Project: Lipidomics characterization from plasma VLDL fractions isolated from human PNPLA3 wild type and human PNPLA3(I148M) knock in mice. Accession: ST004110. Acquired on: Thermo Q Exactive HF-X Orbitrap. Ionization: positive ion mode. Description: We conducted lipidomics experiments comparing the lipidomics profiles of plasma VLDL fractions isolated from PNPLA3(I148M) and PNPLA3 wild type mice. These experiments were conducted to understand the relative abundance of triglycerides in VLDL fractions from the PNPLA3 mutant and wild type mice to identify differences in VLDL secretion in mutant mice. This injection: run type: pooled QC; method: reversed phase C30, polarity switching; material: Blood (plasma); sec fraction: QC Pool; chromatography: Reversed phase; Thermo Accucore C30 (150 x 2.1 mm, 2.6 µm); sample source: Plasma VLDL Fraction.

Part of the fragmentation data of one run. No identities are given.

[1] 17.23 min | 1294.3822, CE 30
mz	Abund
91.0578	20
149.0447	22
167.0552	40
223.0636	14
225.0427	22
239.0950	10
268.9771	8
281.0512	16
285.0088	80
286.0095	21
287.0060	13
299.0605	67
300.0611	16
301.0591	11
341.0182	18
355.0689	91
356.0704	30
357.0665	21
359.0279	100
360.0287	21
361.0263	20
708.2698	13

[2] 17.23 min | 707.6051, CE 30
mz	Abund
69.0452	6
79.9177	3
105.8600	3
153.0258	3
156.1083	3
164.0120	3
170.9396	3
184.1322	4
226.9834	3
359.8643	3
542.7357	3
608.7161	3
707.6027	100

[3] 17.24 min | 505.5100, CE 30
mz	Abund
55.0649	4
57.0705	6
69.0452	43
127.9217	4
179.9822	5
182.8255	5
194.7649	4
229.0093	5
505.5076	100

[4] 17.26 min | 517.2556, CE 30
mz	Abund
67.0928	10
68.9703	9
81.0770	10
95.9263	14
161.8118	12
210.1381	59
210.1509	100
210.1604	15
220.2299	10
517.2553	55

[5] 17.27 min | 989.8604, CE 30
mz	Abund
101.1339	6
211.8734	48
261.8745	5
357.9749	6
417.0508	6
577.7869	6
672.7274	6
683.6941	6
689.5933	19
705.5878	83
989.8605	100

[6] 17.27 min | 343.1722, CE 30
mz	Abund
77.9572	11
105.0337	50
133.9226	10
135.8193	10
163.0750	100
168.0679	11
193.0074	12
211.0928	14
211.8555	51
211.8713	44
241.0677	17
283.1145	18
301.1256	21
332.0262	11
343.1718	25

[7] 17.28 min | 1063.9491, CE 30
mz	Abund
97.0762	100

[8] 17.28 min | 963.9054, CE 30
mz	Abund
100.1123	42
364.3568	27
381.3829	100
645.6279	35

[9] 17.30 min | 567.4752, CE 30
mz	Abund
63.9984	9
69.0453	37
74.0246	9
90.0061	8
93.0370	10
212.0164	24
212.0287	47
315.0501	9
414.2866	11
549.4791	15
567.4783	100

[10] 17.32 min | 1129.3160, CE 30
mz	Abund
91.0576	53
149.0444	52
167.0551	73
210.0852	62
210.0979	30
221.0839	45
222.0851	9
225.0424	65
239.0944	100
240.0957	14
281.0505	11
285.0092	39
286.0110	13
299.0609	100
300.0623	20
341.0175	9
344.9750	20
355.0687	65
356.0695	25
359.0273	85
360.0271	31
418.9950	16

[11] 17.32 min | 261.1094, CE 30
mz	Abund
110.1218	9
117.8494	7
119.1584	7
127.0752	9
128.9096	9
133.8783	8
173.0806	23
210.0949	77
210.1076	52
261.1090	100

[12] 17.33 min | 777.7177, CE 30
mz	Abund
89.0601	4
97.0762	100
100.1124	4
184.0729	4
210.0116	18
210.0243	23
381.3823	7
645.6282	5

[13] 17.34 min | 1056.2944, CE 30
mz	Abund
73.0473	76
91.0577	68
149.0448	27
167.0552	67
221.0840	31
222.0844	13
225.0422	65
239.0944	74
240.0956	19
281.0502	17
285.0091	34
287.0057	11
299.0609	100
300.0623	20
301.0584	27
355.0692	53
356.0703	22
357.0670	24
359.0273	53
360.0296	19
361.0248	26
703.3173	14

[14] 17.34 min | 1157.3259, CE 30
mz	Abund
164.8549	11
173.8878	10
211.0147	100
281.2676	9
527.1484	10
527.1921	12
726.7914	11
1011.6088	11
1136.5143	13

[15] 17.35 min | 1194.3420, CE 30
mz	Abund
83.0608	100
211.1606	8

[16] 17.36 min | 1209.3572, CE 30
mz	Abund
97.0763	100

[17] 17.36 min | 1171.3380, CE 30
mz	Abund
125.0908	56
149.0444	70
167.0554	77
285.0091	68
485.5190	56
528.1516	62
616.3392	67
705.6111	59
705.6667	100
829.5271	64

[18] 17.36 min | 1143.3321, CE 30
mz	Abund
143.9024	65
154.8724	64
167.0553	99
168.1395	65
188.0751	63
209.8189	69
221.1136	63
239.0936	100
283.2337	69
299.0598	70
356.1340	57
359.0289	71
584.2189	70
705.6113	87
705.6828	90
819.9332	69
918.9253	73

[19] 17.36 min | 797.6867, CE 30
mz	Abund
97.0763	100

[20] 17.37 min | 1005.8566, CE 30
mz	Abund
173.1326	7
210.2174	30
210.2302	50
218.0358	5
222.1970	5
323.1088	5
371.8254	6
486.0537	5
705.5892	76
726.5632	7
1005.8534	100

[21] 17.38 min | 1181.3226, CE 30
mz	Abund
228.0603	52
309.1427	48
315.2191	49
705.6063	100
705.6663	64
982.0432	49

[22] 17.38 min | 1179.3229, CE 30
mz	Abund
196.9590	57
205.9963	57
375.8174	60
705.6608	100

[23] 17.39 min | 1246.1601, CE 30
mz	Abund
100.1123	43
364.3567	27
381.3552	5
381.3831	100
645.6271	48

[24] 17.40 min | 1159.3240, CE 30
mz	Abund
161.8268	50
589.3111	57
704.4101	100
704.4670	74

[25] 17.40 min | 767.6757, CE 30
mz	Abund
83.0608	100
386.3412	6
701.9918	4

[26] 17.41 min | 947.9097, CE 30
mz	Abund
100.1123	43
364.3565	25
381.3830	100
383.3983	6
645.6278	25

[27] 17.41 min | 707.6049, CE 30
mz	Abund
69.0451	4
82.1157	4
88.0618	4
274.1165	4
333.9244	5
370.6920	4
383.3722	4
675.6389	5
699.0492	7
707.6030	100

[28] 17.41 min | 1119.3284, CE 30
mz	Abund
195.0538	45
206.8922	51
227.0406	49
229.2228	57
239.0950	45
261.0230	57
339.7599	44
357.7142	48
464.5695	48
685.9254	52
704.5768	100
800.9357	50
850.6667	50
985.0242	53
1092.9661	58

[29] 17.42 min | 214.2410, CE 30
mz	Abund
57.9493	13
61.9816	11
72.0054	12
100.9640	12
161.1326	15
191.0236	100
197.1309	11
211.9448	57
211.9575	43

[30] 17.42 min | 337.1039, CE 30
mz	Abund
80.9024	25
124.9437	26
250.9598	27
284.7592	28
321.1405	29
337.1040	100

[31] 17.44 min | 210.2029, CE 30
mz	Abund
118.0991	17
150.0949	17
161.8715	22
168.0765	100
171.0261	19
174.1651	19
188.0401	18
205.7889	22
208.1181	17

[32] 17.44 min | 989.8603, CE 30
mz	Abund
109.9818	4
689.5953	5
705.5889	100
989.8603	100

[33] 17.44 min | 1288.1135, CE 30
mz	Abund
106.9953	2
143.1201	4
143.1255	3
305.7298	2
570.0836	2
590.4630	2
636.8589	2
687.5811	5
699.2844	4
705.5889	53
987.8433	38
1288.1100	100

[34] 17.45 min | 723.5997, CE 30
mz	Abund
54.0070	1
59.0609	2
68.0490	1
69.0452	1
83.0608	1
93.0369	1
146.0803	1
161.8038	1
187.8963	1
191.1674	1
234.9184	1
282.9228	1
318.9453	1
358.9795	1
372.3041	1
417.2074	1
467.6891	1
495.2646	2
705.0234	2
723.5995	100

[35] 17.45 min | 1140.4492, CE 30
mz	Abund
107.9091	7
108.8489	7
113.1273	6
202.0984	7
210.2335	16
210.2463	100
262.7066	7
354.1629	8
363.0247	9
523.6909	9
752.8556	8
1078.3029	10

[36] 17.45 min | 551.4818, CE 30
mz	Abund
57.0705	41
62.0315	47
69.0453	44
109.9653	48
175.9308	45
180.1672	52
243.0224	56
285.8288	53
286.2999	48
300.2362	50
439.2010	100
495.2635	74
551.4849	66

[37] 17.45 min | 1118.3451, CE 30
mz	Abund
91.0576	82
111.8985	34
149.0447	59
167.0551	88
169.0518	42
225.0426	81
239.0946	86
240.0959	49
241.0917	45
242.2340	37
285.0096	48
287.0058	64
295.9740	35
301.0586	35
302.0587	45
359.0287	41
361.0250	53
704.4178	100

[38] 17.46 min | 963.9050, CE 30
mz	Abund
100.1123	43
364.3560	31
381.3831	100
645.6273	39

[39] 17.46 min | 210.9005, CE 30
mz	Abund
69.0704	15
105.0036	18
105.0338	21
110.0089	34
128.0192	100
147.0499	35
149.0596	50

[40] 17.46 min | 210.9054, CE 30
mz	Abund
78.8790	13
98.0755	13
105.0035	26
105.9766	15
110.0086	31
110.0904	12
128.0192	100
147.0499	55
149.0595	51
165.0602	14
170.0660	19

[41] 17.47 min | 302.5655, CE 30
mz	Abund
81.9306	51
140.0344	100
189.0872	60
216.1975	69

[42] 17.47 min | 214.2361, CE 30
mz	Abund
64.0057	9
76.0071	10
191.0238	100
209.1898	11

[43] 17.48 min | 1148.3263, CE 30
mz	Abund
105.0511	64
105.9683	65
140.9757	61
228.7545	62
266.0868	68
277.1601	70
291.8246	78
435.9311	67
703.2050	100
777.7339	64
891.0583	85
954.3093	66

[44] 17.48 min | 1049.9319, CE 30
mz	Abund
83.0608	100
131.0857	4
355.2980	5
384.3250	37
401.3518	10
703.2441	7

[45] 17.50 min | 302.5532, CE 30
mz	Abund
73.9508	92
92.0888	83
123.9765	84
137.0671	80
140.0340	89
169.1419	81
189.1712	93
211.2705	100
292.3668	91

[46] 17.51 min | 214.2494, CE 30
mz	Abund
78.9038	14
112.0759	16
114.0993	14
154.9242	15
178.9070	14
191.0234	100
214.2524	27

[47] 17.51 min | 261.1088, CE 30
mz	Abund
64.0819	11
71.9673	11
76.0782	8
91.8776	10
155.0700	11
158.0267	10
173.0805	20
182.9478	9
197.9872	10
213.2278	43
213.2412	22
252.8053	12
261.1090	100

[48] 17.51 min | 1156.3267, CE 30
mz	Abund
91.0577	60
167.0552	95
268.9772	55
285.0093	100
299.0619	92
355.0695	96
359.0277	86
365.6862	50
542.9254	49
674.1535	55
721.7849	52

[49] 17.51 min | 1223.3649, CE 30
mz	Abund
111.0917	100
135.0291	10
174.8340	10
194.2040	9
199.0690	10
209.0309	10
241.8944	9
302.7516	11
379.6867	9
702.2584	17
1091.7548	10

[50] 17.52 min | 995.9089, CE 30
mz	Abund
105.0701	29
129.8778	12
184.7874	10
239.0945	12
288.7844	11
384.3253	74
386.3391	51
414.3715	100
420.2882	12
538.3958	12
551.7805	11
574.2970	12
702.2874	24
806.3055	12
879.0900	16
957.5478	13

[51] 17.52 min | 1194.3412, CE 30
mz	Abund
83.0608	100
84.0641	5

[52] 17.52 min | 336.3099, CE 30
mz	Abund
51.0786	29
61.9713	31
89.0600	92
133.0860	33
140.1158	29
151.0961	100
233.0514	30
312.1315	34

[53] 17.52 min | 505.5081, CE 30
mz	Abund
59.0694	5
69.0453	41
111.1490	5
207.8515	5
225.2279	5
249.1153	6
261.0398	5
270.0380	7
308.7581	5
309.8813	5
350.1172	5
401.8078	5
505.5078	100

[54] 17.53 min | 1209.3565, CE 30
mz	Abund
97.0763	100
98.0796	6
211.1597	5

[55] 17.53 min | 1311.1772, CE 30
mz	Abund
105.0700	5
131.0854	5
355.2988	9
367.2984	4
384.3251	100
385.3281	16
401.3518	39
402.3550	6

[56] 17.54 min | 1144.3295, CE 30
mz	Abund
80.8875	19
91.0577	54
140.9654	17
149.0446	62
167.0551	66
221.0831	26
225.0423	55
239.0943	100
281.0500	20
284.9018	18
285.0092	38
286.0094	18
299.0616	72
300.0630	25
301.0589	18
355.0694	39
356.0698	19
357.0660	18
359.0269	79
706.1288	45
786.4491	19
933.2554	20

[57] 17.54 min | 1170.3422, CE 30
mz	Abund
98.1110	36
102.0179	40
143.0815	46
198.9093	45
235.2961	42
290.1789	47
308.1007	45
706.8743	100
1168.6122	46

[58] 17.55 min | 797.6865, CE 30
mz	Abund
97.0763	100
211.7751	7
211.7878	6

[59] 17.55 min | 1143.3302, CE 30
mz	Abund
91.0578	29
149.0447	19
157.0468	9
167.0550	44
210.2159	37
210.2285	100
221.0844	24
225.0426	31
239.0947	53
240.0944	9
281.0508	10
285.0094	23
299.0605	53
300.0611	18
344.9761	10
355.0695	35
356.0686	11
359.0276	30
360.0282	20
579.7781	10
639.5704	9
644.7603	11

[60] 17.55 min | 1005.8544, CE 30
mz	Abund
119.9881	6
123.8843	5
148.8639	5
160.9514	5
173.1319	10
185.2303	5
203.8208	5
214.2462	5
223.2802	6
271.2179	5
397.1906	6
648.6603	5
702.0068	8
702.0729	10
705.5887	80
933.6392	7
1005.8539	100

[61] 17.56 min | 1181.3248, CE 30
mz	Abund
292.2542	82
464.0859	84
616.1686	80
633.0713	87
959.1430	100

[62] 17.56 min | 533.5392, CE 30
mz	Abund
69.0452	31
125.1525	3
346.8680	3
533.5396	100

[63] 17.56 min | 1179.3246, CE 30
mz	Abund
86.1138	25
91.9321	27
96.0420	31
129.1546	31
139.1512	31
146.8933	26
176.8670	30
186.9087	31
221.1997	33
473.8770	31
527.8372	29
708.6630	100
